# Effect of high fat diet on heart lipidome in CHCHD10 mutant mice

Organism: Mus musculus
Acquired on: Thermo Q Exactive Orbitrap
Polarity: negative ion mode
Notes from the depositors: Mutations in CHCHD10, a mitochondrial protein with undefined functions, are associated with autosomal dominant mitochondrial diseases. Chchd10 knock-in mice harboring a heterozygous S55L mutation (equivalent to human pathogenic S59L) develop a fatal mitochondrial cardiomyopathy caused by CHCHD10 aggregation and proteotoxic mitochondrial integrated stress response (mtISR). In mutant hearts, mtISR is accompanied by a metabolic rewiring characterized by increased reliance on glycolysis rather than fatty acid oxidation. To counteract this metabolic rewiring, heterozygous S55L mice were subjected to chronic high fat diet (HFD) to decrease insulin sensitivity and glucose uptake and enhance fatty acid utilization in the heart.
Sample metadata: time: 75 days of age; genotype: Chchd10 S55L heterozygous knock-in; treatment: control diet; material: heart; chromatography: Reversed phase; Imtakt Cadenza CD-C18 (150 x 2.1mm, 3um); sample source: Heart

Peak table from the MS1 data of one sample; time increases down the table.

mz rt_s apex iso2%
915.4802 754 7.8e4 19
937.4587 754 5.4e4 -
869.5356 759 1.0e5 18
283.2647 763 8.3e4 -
650.9506 763 4.7e4 34
856.5136 765 1.3e5 -
949.5092 765 8.3e4 15
618.4784 767 2.3e5 9
872.5467 771 1.8e5 17
574.4520 772 2.5e5 5
855.5052 772 1.3e5 -
1370.7822 772 1.1e5 37
795.5199 773 2.3e5 15
806.4999 781 3.0e5 14
990.5499 784 9.7e4 20
939.5522 784 5.4e4 -
922.5626 786 5.9e5 20
887.5078 786 1.1e5 18
717.4728 786 6.6e4 -
904.4982 786 5.6e4 -
857.5201 787 2.8e5 17
618.4784 789 1.0e5 -
925.5235 791 5.0e5 17
947.5054 791 1.3e5 -
845.5359 791 7.2e4 20
1167.7030 792 3.1e5 23
660.4278 793 7.1e4 -
1235.6901 793 5.6e4 -
798.5306 794 9.3e4 17
574.4521 795 7.1e4 -
907.5378 797 9.4e4 15
1219.6952 797 6.8e4 29
719.4884 797 6.0e4 12
1151.7082 798 3.9e5 25
916.5342 798 8.8e4 -
743.4886 799 1.4e5 -
865.5370 799 5.2e4 -
634.4120 799 5.0e4 -
761.5470 799 4.5e4 -
869.5360 803 1.1e5 25
645.5113 803 8.7e4 11
793.5043 803 4.5e4 -
852.4816 804 5.1e4 -
784.4939 805 3.1e5 -
782.5364 807 5.4e4 -
856.5152 808 1.7e5 -
1193.7183 810 4.8e4 33
821.5355 811 1.6e5 -
813.4916 811 1.0e5 16
839.5212 811 5.4e4 -
822.5315 813 5.2e5 -
890.5192 813 9.1e4 -
1177.7231 816 1.2e5 26
795.5195 817 4.8e5 14
863.5071 817 6.1e4 -
734.4774 817 4.8e4 -
1474.8290 819 2.1e5 37
1491.8204 819 5.3e4 22
966.5489 821 2.8e5 25
915.5518 821 1.6e5 -
892.5334 821 1.3e5 -
652.4569 821 1.1e5 -
1034.5363 821 1.0e5 16
826.5527 822 1.2e5 -
904.5123 822 8.8e4 36
888.5336 822 8.4e4 -
983.5388 822 8.1e4 -
841.5363 822 8.0e4 20
960.5199 822 5.5e4 -
956.5205 822 4.8e4 -
1028.5155 822 4.6e4 -
901.5435 826 2.0e5 18
838.5198 826 4.5e4 -
949.5073 827 1.7e5 -
837.4907 827 1.2e5 -
984.5199 827 8.0e4 32
854.4812 827 6.4e4 -
916.5322 828 2.1e5 -
1017.4952 828 6.0e4 31
834.5090 829 2.0e5 17
966.4963 829 7.1e4 -
788.5243 829 4.6e4 -
924.5769 831 9.5e4 25
719.5356 832 3.6e5 11
743.4892 833 7.6e4 -
722.4987 834 8.0e4 -
787.5236 834 6.4e4 -
907.5357 837 6.2e5 17
893.5361 839 7.3e4 -
975.5246 839 6.7e4 -
1043.4633 839 4.7e4 -
856.4963 840 5.0e5 10
924.4836 840 1.5e5 -
901.4767 840 1.2e5 -
855.4781 840 1.0e5 -
969.4630 840 8.6e4 -
870.4349 840 8.5e4 -
1544.0424 840 6.7e4 47
831.4742 840 6.4e4 -
869.4898 840 6.4e4 -
941.4742 840 5.7e4 -
872.4732 840 5.2e4 -
986.4528 840 4.5e4 -
907.4937 841 3.1e5 14
975.4807 841 1.2e5 16
923.4652 841 7.5e4 -
810.5082 841 6.6e4 -
723.4620 843 6.5e4 -
992.4692 843 6.4e4 -
588.4669 844 4.3e5 6
825.5491 844 3.5e5 -
897.4673 844 1.1e5 -
771.4454 844 7.0e4 -
965.4543 844 4.7e4 -
891.4793 845 1.6e5 15
748.5129 845 1.5e5 -
871.5500 845 8.9e4 24
913.4565 845 7.4e4 39
912.4455 845 4.9e4 -
828.4804 846 3.3e5 28
896.4679 846 1.2e5 -
735.5211 849 6.6e4 -
749.5171 850 6.8e4 -
830.5283 850 5.9e4 -
1017.4935 850 5.5e4 -
813.5382 851 2.9e5 -
976.5290 851 1.4e5 -
1089.4922 851 6.7e4 -
1096.5159 851 5.3e4 -
1029.5328 851 4.9e4 -
798.5295 852 5.3e5 15
960.5409 852 2.8e5 -
1078.5224 852 2.3e5 29
927.5324 852 1.8e5 -
762.5402 852 1.6e5 -
1575.1091 852 1.0e5 -
786.5062 852 1.0e5 -
1146.5118 852 7.8e4 -
989.5389 852 7.8e4 -
1140.4931 852 7.4e4 -
995.5227 852 6.0e4 -
1056.5279 852 5.8e4 -
1134.4784 852 4.7e4 -
933.5232 853 1.7e5 -
1000.5040 853 1.6e5 -
949.5067 853 1.1e5 -
868.5357 853 6.5e4 -
918.5873 853 5.2e4 -
1004.5185 854 3.7e5 25
1022.4903 854 1.5e5 61
685.5242 854 8.7e4 -
1015.6393 854 8.4e4 -
926.5312 855 3.0e5 -
749.5442 855 9.7e4 -
787.5109 855 7.1e4 -
1088.4785 855 4.9e4 -
812.5461 855 4.6e4 -
814.5395 857 3.8e5 -
958.5219 857 3.5e5 -
932.5197 857 2.8e5 -
1027.5242 857 2.2e5 -
1072.5046 857 1.9e5 28
1026.5080 857 1.6e5 -
875.4754 857 1.5e5 -
218.6426 857 1.4e5 -
988.5386 857 1.3e5 -
1062.5012 857 1.0e5 -
961.5446 857 1.0e5 -
1090.4813 857 8.3e4 -
1133.4746 857 8.1e4 -
1094.4946 857 7.8e4 -
218.7678 857 5.3e4 -
1044.5115 857 4.8e4 -
854.4968 858 2.2e5 -
1095.5109 858 9.6e4 -
695.9954 858 9.3e4 -
875.6346 858 7.6e4 -
731.4872 858 6.4e4 -
948.4954 858 6.0e4 -
473.2825 858 5.9e4 -
649.9528 858 5.7e4 -
218.8936 858 5.3e4 -
633.4962 858 5.0e4 -
1065.4867 859 6.8e4 -
309.1707 859 6.2e4 -
1016.6426 859 4.9e4 -
820.5146 860 1.2e5 -
922.4853 860 6.5e4 -
216.4966 861 5.6e4 -
734.4763 862 2.6e5 -
1166.9912 862 6.1e4 -
795.5169 864 2.4e5 -
632.4928 864 1.4e5 -
977.4754 864 9.8e4 -
956.4387 864 6.5e4 -
880.5091 864 5.8e4 -
852.5699 864 5.4e4 -
993.4933 865 5.2e5 18
915.4781 865 2.3e5 48
1055.4625 865 1.3e5 -
